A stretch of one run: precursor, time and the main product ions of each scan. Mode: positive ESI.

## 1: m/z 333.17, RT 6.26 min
333.170: 100; 315.159: 70; 269.154: 49; 287.164: 48; 297.148: 32; 315.122: 27;
185.133: 27; 173.133: 25; 287.128: 24; 269.118: 23; 241.122: 23; 227.144: 22;
157.102: 22; 241.160: 22; 171.117: 21; 273.149: 19; 183.117: 18; 145.102: 17;
255.138: 16; 187.112: 16; 213.127: 16; 259.168: 15

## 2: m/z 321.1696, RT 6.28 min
321.170: 100; 303.159: 93; 257.154: 74; 275.164: 49; 285.149: 44; 303.123: 39;
275.129: 35; 243.138: 32; 215.108: 30; 119.086: 29; 229.123: 29; 157.102: 28;
215.143: 27; 159.117: 27; 171.117: 26; 173.097: 26; 145.102: 25; 173.133: 24;
261.149: 24; 175.112: 23; 257.118: 23; 201.127: 23

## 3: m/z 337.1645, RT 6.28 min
319.154: 100; 273.149: 89; 337.165: 89; 291.159: 70; 301.143: 61; 245.154: 48;
231.138: 42; 255.139: 42; 159.117: 41; 227.143: 40; 217.122: 35; 171.117: 33;
119.086: 32; 185.133: 31; 213.127: 30; 259.133: 30; 145.101: 28; 121.101: 28;
133.101: 28; 161.096: 27; 173.097: 26; 157.102: 26

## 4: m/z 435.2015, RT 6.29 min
417.197: 100; 371.187: 92; 353.175: 90; 399.183: 79; 417.152: 78; 325.180: 68;
145.101: 54; 121.102: 52; 371.148: 51; 173.097: 47; 297.149: 47; 105.070: 46;
373.164: 44; 389.198: 44; 311.164: 44; 119.086: 43; 95.086: 42; 109.065: 42;
225.128: 42; 187.112: 41; 229.123: 41; 211.112: 41

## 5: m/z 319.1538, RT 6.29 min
319.154: 100; 301.143: 51; 273.149: 49; 255.138: 33; 301.180: 32; 227.144: 27;
171.117: 21; 283.133: 21; 213.128: 21; 157.102: 19; 245.154: 19; 185.133: 18;
231.138: 17; 259.132: 17; 173.132: 16; 159.117: 15; 209.133: 14; 199.112: 13;
199.148: 13; 173.096: 13; 187.112: 13; 283.169: 13

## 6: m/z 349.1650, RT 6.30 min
349.165: 100; 331.154: 68; 285.149: 61; 303.159: 53; 257.154: 44; 243.139: 36;
313.143: 35; 331.191: 32; 285.185: 28; 145.102: 27; 267.138: 25; 183.117: 23;
271.134: 22; 239.144: 22; 157.102: 22; 313.180: 21; 171.117: 21; 197.133: 20;
229.123: 19; 289.144: 19; 119.086: 19; 173.133: 19

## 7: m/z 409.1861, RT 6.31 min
409.190: 100; 391.177: 86; 345.171: 68; 373.166: 55; 299.164: 52; 327.159: 42;
363.185: 33; 285.149: 33; 355.155: 33; 121.101: 32; 107.086: 30; 313.144: 29;
281.152: 28; 303.159: 28; 331.155: 27; 161.097: 27; 119.086: 26; 243.139: 26;
109.065: 26; 187.112: 25; 157.101: 25; 145.102: 25

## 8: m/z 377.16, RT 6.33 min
377.158: 100; 359.149: 38; 331.154: 28; 313.143: 27; 313.180: 21; 341.176: 19;
285.148: 19; 359.187: 18; 157.101: 13; 267.138: 13; 271.133: 12; 225.127: 12;
173.096: 12; 331.192: 12; 119.086: 11; 171.117: 11; 341.139: 11; 271.168: 11;
229.122: 10; 243.139: 10; 257.154: 10; 159.117: 10

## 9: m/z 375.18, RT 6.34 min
375.180: 100; 357.171: 36; 311.164: 28; 329.175: 25; 339.160: 21; 283.169: 18;
357.132: 16; 315.159: 16; 269.153: 14; 183.116: 14; 329.138: 14; 145.101: 13;
311.127: 13; 293.154: 12; 159.117: 12; 297.148: 12; 331.152: 12; 241.123: 11;
171.117: 10; 157.102: 10; 107.086: 10; 312.189: 10

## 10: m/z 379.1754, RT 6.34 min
379.175: 100; 315.159: 21; 361.166: 20; 343.156: 17; 333.171: 15; 269.154: 11;
287.165: 10; 297.149: 10; 301.144: 9; 255.138: 8; 171.117: 7; 145.101: 7;
227.144: 7; 119.086: 7; 157.101: 7; 245.154: 6; 273.148: 6; 213.128: 6;
319.154: 6; 361.203: 6; 217.123: 6; 107.086: 5

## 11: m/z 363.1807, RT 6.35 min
363.180: 100; 345.171: 67; 299.164: 61; 317.175: 45; 327.159: 40; 345.133: 32;
271.167: 28; 281.153: 26; 257.154: 26; 253.159: 26; 171.117: 24; 317.139: 24;
285.148: 23; 271.136: 23; 187.112: 23; 299.128: 21; 239.144: 20; 197.133: 20;
273.149: 18; 303.159: 18; 107.086: 17; 161.096: 17

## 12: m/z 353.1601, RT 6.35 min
335.149: 100; 289.144: 92; 353.160: 77; 307.154: 68; 317.138: 66; 243.138: 57;
271.133: 56; 229.123: 46; 261.149: 45; 317.175: 44; 335.185: 43; 289.179: 43;
159.117: 37; 271.164: 36; 201.128: 34; 123.081: 32; 175.112: 32; 293.139: 32;
173.133: 30; 275.128: 30; 215.144: 29; 299.128: 29

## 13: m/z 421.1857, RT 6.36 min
421.189: 100; 403.174: 53; 357.170: 43; 339.160: 30; 375.181: 30; 385.162: 27;
297.148: 24; 311.164: 22; 119.086: 18; 329.175: 16; 133.101: 16; 187.112: 16;
315.159: 16; 157.102: 16; 385.203: 16; 357.207: 16; 255.139: 15; 95.086: 15;
269.154: 15; 343.155: 14; 203.107: 14; 171.118: 14

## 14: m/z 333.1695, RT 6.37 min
333.170: 100; 315.159: 54; 287.164: 44; 269.154: 37; 241.159: 22; 297.148: 22;
273.149: 21; 227.143: 19; 157.102: 18; 269.118: 18; 315.121: 17; 187.112: 17;
241.123: 16; 159.117: 16; 171.117: 16; 199.112: 16; 213.128: 15; 197.133: 14;
259.168: 14; 145.102: 14; 185.133: 14; 119.086: 14

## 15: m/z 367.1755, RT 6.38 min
303.159: 100; 349.165: 97; 331.154: 92; 285.148: 75; 257.154: 73; 243.138: 56;
321.171: 55; 307.154: 41; 367.174: 41; 313.143: 40; 229.123: 39; 119.086: 38;
107.086: 38; 275.165: 37; 289.144: 36; 173.097: 34; 157.102: 34; 239.143: 32;
267.140: 31; 215.145: 29; 133.102: 29; 175.112: 29

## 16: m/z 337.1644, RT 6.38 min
273.149: 100; 337.164: 100; 319.154: 90; 291.159: 72; 245.154: 65; 255.138: 59;
301.143: 58; 231.138: 47; 157.101: 41; 171.118: 39; 203.107: 38; 259.132: 36;
185.133: 36; 227.144: 35; 217.122: 33; 189.128: 32; 145.102: 31; 301.180: 31;
291.123: 31; 159.117: 30; 213.128: 29; 173.132: 29

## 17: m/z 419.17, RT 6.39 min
419.168: 100; 401.152: 21; 132.045: 18; 355.192: 16; 401.207: 12; 383.187: 12;
355.153: 11; 337.180: 11; 327.160: 11; 373.207: 11; 373.165: 10; 313.143: 9;
295.170: 9; 309.185: 9; 159.117: 9; 199.112: 9; 107.086: 8; 157.101: 8;
281.154: 8; 209.133: 8; 213.128: 8; 173.096: 8

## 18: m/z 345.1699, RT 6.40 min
345.170: 100; 327.159: 25; 299.164: 22; 171.117: 12; 281.153: 12; 327.122: 10;
285.149: 10; 327.196: 9; 239.143: 9; 309.149: 9; 183.117: 8; 299.128: 8;
211.112: 8; 199.112: 7; 135.081: 7; 271.169: 7; 253.159: 7; 197.133: 7;
283.169: 7; 211.149: 7; 145.102: 7; 107.086: 7

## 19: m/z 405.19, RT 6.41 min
405.191: 100; 387.181: 35; 341.176: 32; 323.165: 21; 369.170: 21; 359.186: 18;
359.149: 18; 281.154: 17; 295.169: 16; 313.179: 14; 387.142: 12; 341.138: 12;
313.143: 11; 107.086: 11; 157.102: 11; 119.086: 11; 299.164: 11; 225.128: 11;
345.170: 10; 145.101: 10; 171.117: 10; 83.049: 10

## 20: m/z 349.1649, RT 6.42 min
349.164: 100; 331.154: 78; 285.148: 56; 303.159: 47; 257.154: 38; 313.143: 29;
243.138: 25; 331.191: 21; 171.117: 21; 271.133: 20; 285.184: 18; 289.144: 18;
197.133: 18; 267.138: 17; 287.164: 17; 157.102: 16; 173.096: 16; 215.143: 15;
187.112: 15; 173.133: 15; 145.101: 15; 313.180: 14

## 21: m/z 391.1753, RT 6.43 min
149.024: 100; 391.174: 80; 373.165: 32; 327.159: 23; 355.152: 16; 345.171: 16;
167.034: 12; 309.148: 12; 299.164: 11; 281.154: 11; 327.196: 11; 285.148: 10;
373.204: 10; 355.190: 10; 159.117: 9; 239.143: 9; 253.159: 8; 267.139: 8;
157.101: 8; 313.143: 8; 119.086: 8; 107.086: 8

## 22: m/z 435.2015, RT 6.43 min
417.193: 100; 371.186: 95; 399.179: 81; 353.175: 81; 389.201: 67; 325.180: 52;
119.086: 50; 311.164: 49; 145.101: 48; 107.086: 43; 121.101: 42; 157.101: 42;
159.117: 41; 225.128: 41; 307.168: 39; 371.147: 39; 187.112: 38; 133.101: 38;
109.065: 37; 173.096: 37; 293.153: 37; 381.170: 37

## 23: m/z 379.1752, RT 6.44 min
379.175: 100; 315.159: 50; 361.166: 45; 343.156: 37; 333.170: 36; 297.149: 23;
269.154: 21; 287.165: 21; 255.138: 20; 273.149: 17; 227.143: 16; 325.144: 15;
319.153: 14; 301.143: 14; 343.193: 13; 145.101: 13; 199.112: 13; 171.117: 13;
159.117: 12; 185.133: 12; 317.174: 12; 271.170: 12

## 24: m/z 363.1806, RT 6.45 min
363.181: 100; 345.170: 80; 299.164: 55; 317.175: 48; 327.159: 46; 271.169: 33;
257.154: 30; 281.154: 27; 303.159: 26; 285.148: 26; 171.117: 23; 317.138: 23;
253.158: 22; 299.128: 20; 239.144: 19; 157.102: 19; 159.117: 19; 187.113: 18;
173.096: 18; 183.117: 18; 197.132: 18; 215.107: 17

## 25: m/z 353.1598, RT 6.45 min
289.144: 100; 335.149: 89; 353.163: 76; 317.139: 75; 243.139: 74; 307.155: 65;
271.135: 54; 187.112: 54; 317.175: 54; 229.123: 52; 119.086: 49; 173.133: 49;
159.117: 47; 335.186: 47; 271.168: 46; 161.096: 44; 201.128: 41; 261.149: 40;
289.179: 38; 215.145: 38; 109.065: 37; 175.112: 36

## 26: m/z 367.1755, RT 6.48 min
349.166: 100; 303.159: 96; 367.179: 78; 285.149: 66; 331.154: 65; 257.154: 52;
243.139: 49; 321.170: 43; 159.117: 42; 313.143: 39; 275.164: 39; 173.096: 38;
157.101: 37; 145.101: 35; 119.085: 34; 135.081: 33; 307.153: 31; 173.132: 30;
261.149: 30; 229.123: 30; 107.086: 29; 289.144: 29

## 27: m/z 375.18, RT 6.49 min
375.180: 100; 357.170: 29; 315.159: 24; 311.164: 20; 329.175: 19; 339.159: 16;
269.154: 14; 357.132: 14; 283.169: 13; 251.144: 10; 297.149: 10; 255.138: 9;
157.102: 9; 311.129: 9; 265.160: 9; 107.086: 8; 119.086: 8; 241.123: 8;
283.133: 8; 329.138: 8; 159.117: 8; 293.154: 8

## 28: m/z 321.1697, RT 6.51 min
321.170: 100; 303.159: 87; 257.154: 66; 285.148: 59; 275.164: 56; 173.133: 33;
243.138: 32; 159.117: 29; 303.122: 29; 197.132: 29; 229.159: 28; 145.101: 27;
261.148: 27; 239.144: 26; 171.117: 26; 157.101: 25; 201.128: 25; 107.086: 23;
215.142: 21; 133.102: 20; 211.148: 20; 135.081: 19

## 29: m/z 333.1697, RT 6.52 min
333.170: 100; 315.159: 51; 287.164: 42; 269.154: 35; 297.148: 23; 315.123: 20;
185.133: 19; 315.198: 17; 287.128: 17; 171.117: 17; 157.102: 17; 255.138: 17;
227.144: 16; 241.159: 16; 241.123: 15; 213.127: 14; 119.086: 13; 273.149: 13;
269.117: 13; 159.117: 12; 223.148: 12; 185.097: 12

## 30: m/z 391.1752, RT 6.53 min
149.024: 100; 391.174: 72; 373.165: 26; 327.159: 22; 345.171: 17; 299.164: 14;
355.155: 13; 309.148: 12; 373.207: 11; 281.154: 10; 327.196: 10; 157.102: 10;
119.086: 9; 285.148: 9; 187.112: 8; 225.127: 8; 355.192: 8; 171.116: 8;
239.143: 8; 197.133: 8; 313.143: 8; 189.091: 7

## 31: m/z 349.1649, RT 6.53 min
349.164: 100; 331.154: 68; 303.159: 58; 285.149: 57; 257.154: 38; 313.143: 37;
243.139: 28; 313.180: 26; 171.117: 25; 267.138: 24; 331.190: 24; 239.144: 24;
285.184: 23; 225.128: 21; 119.086: 20; 197.133: 20; 211.148: 19; 157.101: 18;
229.123: 18; 187.112: 18; 159.117: 17; 145.101: 16

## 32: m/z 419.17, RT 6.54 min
419.165: 100; 401.152: 19; 355.193: 16; 401.204: 15; 383.188: 14; 355.151: 13;
373.162: 12; 309.146: 10; 295.167: 9; 119.085: 9; 327.158: 9; 171.116: 9;
183.116: 8; 145.101: 8; 337.141: 8; 309.182: 8; 107.085: 8; 337.177: 7;
133.101: 7; 285.147: 7; 121.101: 7; 267.136: 7

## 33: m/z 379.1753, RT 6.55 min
379.175: 100; 361.165: 78; 315.159: 58; 343.155: 51; 333.170: 44; 297.148: 33;
269.154: 32; 287.164: 32; 255.138: 24; 119.086: 22; 227.143: 21; 273.149: 21;
241.123: 19; 319.154: 19; 159.117: 18; 173.097: 18; 185.132: 17; 325.144: 17;
271.169: 17; 145.101: 16; 343.191: 16; 171.117: 16

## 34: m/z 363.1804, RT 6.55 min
363.180: 100; 345.170: 65; 299.164: 55; 317.175: 40; 327.159: 38; 271.168: 26;
81.070: 25; 257.154: 24; 171.117: 22; 281.154: 21; 317.138: 21; 285.148: 20;
345.133: 20; 239.144: 19; 145.101: 19; 299.127: 19; 197.132: 19; 211.148: 18;
157.101: 18; 243.140: 17; 303.159: 17; 215.107: 16

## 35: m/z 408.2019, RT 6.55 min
345.170: 100; 391.175: 97; 373.165: 75; 327.159: 72; 299.164: 65; 285.149: 46;
363.181: 46; 257.154: 45; 187.112: 44; 243.138: 41; 121.101: 39; 185.133: 38;
107.086: 37; 95.086: 37; 317.174: 36; 215.107: 36; 331.153: 36; 135.081: 35;
171.117: 35; 313.143: 34; 203.107: 33; 239.144: 33

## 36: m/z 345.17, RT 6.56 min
345.169: 100; 327.159: 28; 299.164: 24; 281.153: 16; 253.158: 11; 271.169: 10;
327.122: 10; 157.101: 9; 327.197: 9; 197.133: 9; 285.149: 9; 299.128: 8;
211.148: 7; 183.117: 7; 309.149: 7; 119.086: 7; 283.169: 7; 239.143: 7;
159.080: 7; 225.165: 6; 145.102: 6; 317.174: 6

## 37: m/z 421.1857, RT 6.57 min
421.186: 100; 357.170: 40; 403.172: 36; 339.160: 26; 385.160: 21; 329.175: 21;
119.086: 21; 311.164: 18; 375.181: 18; 133.102: 15; 105.070: 15; 123.081: 14;
339.196: 14; 171.117: 14; 385.203: 14; 159.117: 14; 157.101: 14; 357.208: 13;
189.091: 13; 283.169: 13; 367.154: 13; 107.086: 13

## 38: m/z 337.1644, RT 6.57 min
337.164: 100; 319.154: 97; 273.149: 86; 291.159: 68; 301.143: 60; 245.153: 45;
227.143: 42; 231.138: 40; 255.138: 40; 171.117: 31; 159.117: 30; 133.101: 29;
145.102: 29; 185.132: 28; 213.128: 27; 161.097: 27; 173.133: 27; 259.134: 26;
107.085: 26; 217.123: 26; 229.159: 25; 119.086: 24

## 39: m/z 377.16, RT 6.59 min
377.158: 100; 359.149: 30; 359.187: 27; 313.180: 27; 331.154: 25; 313.143: 24;
341.176: 22; 341.138: 16; 285.148: 16; 317.175: 15; 119.086: 14; 331.192: 14;
299.164: 13; 267.138: 13; 171.118: 13; 159.117: 13; 133.101: 13; 197.133: 13;
187.112: 12; 271.133: 12; 239.144: 12; 295.163: 11

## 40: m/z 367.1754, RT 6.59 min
303.159: 100; 349.165: 91; 331.154: 78; 285.148: 73; 321.170: 59; 243.138: 58;
257.154: 54; 275.164: 44; 307.154: 41; 229.123: 40; 159.117: 38; 171.117: 37;
313.143: 37; 119.086: 35; 133.101: 35; 107.086: 35; 331.190: 34; 95.086: 32;
275.128: 30; 173.096: 30; 215.143: 29; 161.096: 29

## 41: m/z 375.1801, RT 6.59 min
375.180: 100; 357.170: 34; 329.175: 21; 311.164: 18; 339.160: 14; 283.169: 14;
269.154: 12; 107.086: 11; 171.118: 10; 357.133: 10; 255.138: 9; 157.102: 9;
315.160: 9; 197.133: 8; 311.201: 7; 183.117: 7; 265.160: 7; 223.149: 7;
311.127: 7; 135.080: 7; 95.086: 7; 145.102: 7

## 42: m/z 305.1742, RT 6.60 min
287.163: 100; 305.175: 60; 245.154: 55; 227.143: 37; 259.169: 24; 269.153: 24;
241.159: 19; 157.101: 18; 199.148: 15; 171.117: 15; 209.133: 14; 159.117: 14;
175.112: 14; 185.133: 14; 287.128: 13; 217.123: 13; 203.107: 13; 259.133: 13;
201.128: 12; 199.112: 12; 187.112: 11; 145.101: 11

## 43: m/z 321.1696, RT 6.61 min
321.169: 100; 161.096: 86; 303.159: 85; 257.154: 57; 143.086: 55; 275.164: 53;
285.148: 32; 133.101: 30; 229.159: 27; 171.117: 27; 159.117: 25; 173.133: 25;
215.143: 25; 243.138: 25; 145.101: 23; 201.128: 23; 303.122: 22; 157.102: 22;
261.149: 22; 119.085: 19; 121.101: 18; 215.108: 17

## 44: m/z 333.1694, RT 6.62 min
333.169: 100; 315.158: 62; 287.164: 34; 269.153: 32; 227.143: 20; 297.148: 20;
171.117: 19; 185.133: 18; 157.102: 18; 241.160: 18; 213.128: 17; 315.196: 17;
273.149: 17; 287.127: 15; 173.133: 15; 259.169: 15; 199.148: 15; 223.148: 14;
107.086: 14; 245.153: 14; 159.117: 13; 183.117: 13

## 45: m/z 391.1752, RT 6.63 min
149.024: 100; 391.174: 81; 373.163: 23; 327.159: 18; 345.170: 17; 299.164: 13;
281.154: 13; 355.154: 12; 373.207: 12; 309.148: 10; 355.193: 10; 167.034: 9;
283.169: 9; 157.102: 9; 257.154: 8; 327.196: 8; 309.185: 8; 121.101: 8;
239.143: 7; 119.086: 7; 107.086: 7; 329.174: 7

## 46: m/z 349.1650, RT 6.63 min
349.164: 100; 331.154: 76; 303.159: 62; 285.148: 55; 257.153: 38; 313.143: 36;
243.138: 30; 285.184: 27; 331.191: 25; 239.144: 25; 159.117: 22; 133.101: 21;
157.101: 20; 145.101: 20; 171.117: 20; 267.138: 19; 225.128: 19; 211.148: 18;
197.133: 18; 313.180: 17; 183.117: 17; 119.086: 17

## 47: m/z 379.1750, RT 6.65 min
379.175: 100; 361.165: 59; 315.159: 45; 333.170: 32; 343.155: 29; 297.148: 27;
269.154: 25; 287.164: 20; 255.138: 16; 185.133: 16; 171.117: 16; 273.149: 15;
119.086: 15; 227.143: 14; 319.154: 14; 133.101: 14; 159.117: 14; 187.112: 14;
271.169: 14; 241.123: 14; 173.096: 14; 301.144: 13

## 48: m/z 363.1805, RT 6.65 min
363.180: 100; 345.170: 67; 299.164: 56; 317.175: 39; 327.159: 35; 257.153: 32;
281.154: 27; 271.169: 26; 253.159: 19; 303.159: 18; 239.144: 17; 145.101: 16;
285.149: 16; 345.133: 16; 211.148: 16; 133.101: 15; 157.102: 15; 171.117: 15;
243.138: 15; 317.139: 15; 271.133: 15; 199.112: 14

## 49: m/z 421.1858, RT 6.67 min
421.187: 100; 403.172: 35; 357.170: 32; 385.161: 29; 375.181: 24; 339.159: 23;
311.164: 21; 297.148: 15; 283.169: 15; 121.101: 15; 157.102: 14; 145.101: 14;
241.123: 14; 123.081: 14; 171.117: 14; 357.208: 14; 183.117: 13; 209.133: 13;
107.086: 13; 173.097: 12; 223.149: 12; 293.154: 12

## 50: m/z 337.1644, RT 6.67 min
319.154: 100; 273.149: 85; 337.164: 82; 301.143: 68; 291.159: 59; 245.154: 56;
171.117: 41; 185.133: 40; 231.138: 36; 255.138: 36; 145.101: 35; 259.134: 34;
133.101: 31; 159.117: 29; 203.107: 29; 119.086: 29; 213.128: 29; 95.086: 28;
227.144: 27; 217.122: 27; 229.159: 25; 301.180: 25

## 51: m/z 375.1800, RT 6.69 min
375.179: 100; 357.170: 28; 311.164: 26; 329.175: 24; 357.132: 17; 283.170: 13;
269.152: 12; 315.159: 11; 357.208: 10; 171.117: 10; 339.159: 10; 297.149: 9;
159.117: 9; 223.148: 8; 209.133: 8; 311.201: 8; 199.113: 8; 157.101: 8;
293.154: 8; 269.116: 7; 93.070: 7; 107.086: 7

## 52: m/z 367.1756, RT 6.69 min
349.166: 100; 303.159: 86; 285.149: 84; 331.154: 81; 367.179: 76; 331.191: 60;
321.170: 57; 257.154: 47; 133.102: 46; 243.138: 45; 275.164: 42; 121.101: 40;
119.086: 40; 107.086: 39; 289.143: 38; 161.096: 37; 109.102: 37; 261.149: 36;
313.143: 36; 159.117: 36; 83.049: 36; 285.185: 35

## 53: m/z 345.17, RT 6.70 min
345.169: 100; 327.159: 33; 299.164: 20; 281.154: 14; 281.191: 13; 239.144: 11;
285.149: 10; 271.170: 9; 253.159: 9; 171.117: 9; 197.133: 9; 225.128: 8;
309.148: 8; 183.117: 8; 257.154: 7; 107.086: 7; 211.149: 7; 157.102: 7;
327.121: 7; 169.101: 7; 327.196: 7; 119.085: 7

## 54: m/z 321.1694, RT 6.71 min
321.169: 100; 303.159: 63; 257.153: 53; 275.164: 42; 285.149: 29; 145.101: 23;
171.117: 22; 243.138: 21; 261.149: 21; 215.144: 20; 173.132: 20; 303.122: 19;
159.117: 19; 119.086: 19; 229.123: 19; 157.101: 18; 175.112: 17; 201.128: 17;
229.159: 16; 173.096: 15; 275.129: 15; 187.148: 15

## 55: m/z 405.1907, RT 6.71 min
405.190: 100; 387.181: 45; 341.176: 30; 359.187: 23; 369.170: 20; 183.117: 19;
271.170: 14; 109.065: 13; 323.165: 13; 107.086: 13; 313.180: 12; 281.154: 12;
327.159: 12; 173.097: 11; 387.142: 11; 257.154: 11; 157.102: 11; 295.169: 11;
229.122: 11; 299.165: 10; 159.118: 10; 171.117: 10

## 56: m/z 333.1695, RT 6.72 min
333.169: 100; 315.159: 54; 287.164: 49; 269.153: 40; 269.118: 29; 315.196: 22;
297.148: 22; 157.101: 20; 315.121: 20; 271.169: 20; 185.133: 19; 227.145: 19;
255.138: 18; 213.128: 18; 171.117: 17; 159.117: 17; 273.149: 17; 185.097: 16;
135.080: 16; 241.159: 16; 145.102: 16; 199.112: 16

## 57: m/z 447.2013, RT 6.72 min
429.188: 100; 383.185: 92; 365.175: 85; 401.197: 84; 411.220: 74; 411.179: 72;
107.086: 67; 145.101: 65; 109.065: 64; 337.180: 62; 295.170: 61; 119.086: 59;
185.097: 59; 187.111: 54; 211.112: 53; 365.214: 49; 121.101: 35; 95.086: 35;
105.070: 34; 151.076: 34; 123.081: 34; 309.148: 33

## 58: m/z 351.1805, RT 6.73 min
333.170: 100; 287.164: 92; 351.180: 89; 315.159: 75; 305.175: 72; 259.169: 50;
121.101: 47; 245.154: 46; 269.153: 43; 185.133: 41; 119.086: 40; 107.086: 39;
159.117: 38; 241.159: 35; 187.112: 35; 203.107: 35; 273.149: 33; 145.101: 32;
287.128: 31; 173.133: 31; 157.101: 31; 297.148: 31

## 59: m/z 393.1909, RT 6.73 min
393.192: 100; 375.182: 95; 329.175: 71; 357.170: 62; 311.164: 51; 283.170: 44;
347.189: 36; 269.154: 35; 301.179: 34; 171.117: 31; 255.139: 29; 329.138: 29;
315.159: 27; 145.101: 27; 287.165: 26; 241.123: 26; 375.143: 26; 119.086: 26;
107.086: 26; 133.102: 26; 213.128: 24; 333.170: 24

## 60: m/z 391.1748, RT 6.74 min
149.024: 100; 391.174: 69; 373.162: 22; 327.159: 15; 355.154: 14; 345.170: 13;
373.209: 11; 167.034: 10; 327.196: 9; 309.148: 9; 299.164: 9; 355.192: 9;
309.185: 8; 197.133: 8; 313.143: 8; 267.138: 7; 281.153: 7; 239.143: 7;
145.102: 7; 225.128: 6; 211.112: 6; 121.101: 6

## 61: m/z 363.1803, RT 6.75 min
363.180: 100; 345.170: 81; 299.164: 56; 317.175: 51; 327.159: 41; 271.169: 33;
257.154: 27; 171.117: 24; 281.154: 24; 253.159: 22; 159.117: 21; 119.086: 19;
285.148: 19; 317.138: 19; 187.112: 19; 346.171: 18; 309.148: 18; 243.139: 17;
303.159: 17; 133.101: 16; 239.143: 16; 345.133: 16

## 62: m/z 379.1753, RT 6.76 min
379.173: 100; 315.159: 69; 361.165: 62; 343.154: 47; 333.170: 44; 297.148: 37;
269.153: 31; 255.138: 26; 287.164: 26; 301.143: 23; 213.127: 23; 315.196: 22;
273.148: 21; 319.154: 21; 343.191: 20; 227.144: 20; 245.153: 20; 133.101: 19;
159.117: 19; 241.159: 19; 171.117: 18; 361.202: 18

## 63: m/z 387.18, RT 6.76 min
387.179: 100; 369.169: 13; 323.165: 11; 341.175: 10; 369.208: 7; 121.101: 5;
369.132: 5; 159.117: 5; 197.133: 5; 119.086: 5; 157.102: 3; 109.065: 3;
309.148: 3; 225.129: 3; 123.081: 3; 159.081: 3; 295.168: 3; 251.145: 3;
197.097: 3; 327.159: 3; 107.086: 3; 161.096: 3

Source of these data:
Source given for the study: environmental samples
Mass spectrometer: Q Exactive
Method: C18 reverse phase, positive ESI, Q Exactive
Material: seawater dissolved organic matter
Latitude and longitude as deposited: 34.85 N, 121.48 W
Extract: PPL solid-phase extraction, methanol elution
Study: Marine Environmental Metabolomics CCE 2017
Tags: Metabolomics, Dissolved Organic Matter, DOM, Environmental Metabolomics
